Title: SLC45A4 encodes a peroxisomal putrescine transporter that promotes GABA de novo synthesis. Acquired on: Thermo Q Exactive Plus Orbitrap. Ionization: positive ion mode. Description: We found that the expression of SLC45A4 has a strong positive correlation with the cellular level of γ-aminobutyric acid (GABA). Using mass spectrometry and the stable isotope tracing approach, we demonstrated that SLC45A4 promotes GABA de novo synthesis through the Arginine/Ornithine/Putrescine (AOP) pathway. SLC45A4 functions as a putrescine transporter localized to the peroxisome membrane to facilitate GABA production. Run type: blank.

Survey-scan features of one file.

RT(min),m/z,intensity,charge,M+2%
2.03,127.123,9.2e4,-,-
2.03,115.076,4.7e4,-,-
2.03,169.169,4.0e4,-,-
2.03,125.028,3.6e4,-,-
2.03,159.149,4.5e4,-,-
2.03,264.180,3.4e4,-,-
2.04,101.079,4.1e4,-,-
2.04,155.106,3.9e4,-,-
2.04,258.169,3.4e4,-,-
2.04,180.951,3.4e4,-,-
2.05,220.059,7.9e4,-,-
2.06,166.122,3.8e4,-,-
2.06,344.032,3.7e4,-,-
2.06,218.139,3.6e4,-,-
2.06,201.002,5.4e4,-,-
2.06,80.989,3.3e4,-,-
2.06,248.069,3.3e4,-,-
2.06,335.180,3.2e4,-,-
2.06,216.028,3.1e4,-,-
2.07,156.102,3.7e4,-,-
2.07,264.976,3.6e4,-,-
2.08,166.048,6.5e4,-,-
2.08,196.126,4.2e4,-,-
2.08,331.002,3.5e4,-,-
2.08,160.133,3.3e4,-,-
2.08,90.977,7.4e4,-,-
2.08,262.165,3.6e4,-,-
2.09,186.148,3.6e4,-,-
2.09,147.984,3.1e4,-,-
2.09,250.177,3.0e4,-,-
2.10,150.128,3.1e4,-,-
2.10,291.252,3.6e4,-,-
2.11,449.336,4.9e4,-,-
2.11,248.090,3.2e4,-,-
2.11,224.051,3.8e4,-,-
2.11,173.128,3.6e4,-,-
2.11,144.138,3.4e4,-,-
2.11,203.091,3.2e4,-,-
2.12,286.249,3.3e4,-,-
2.12,416.373,4.0e4,-,-
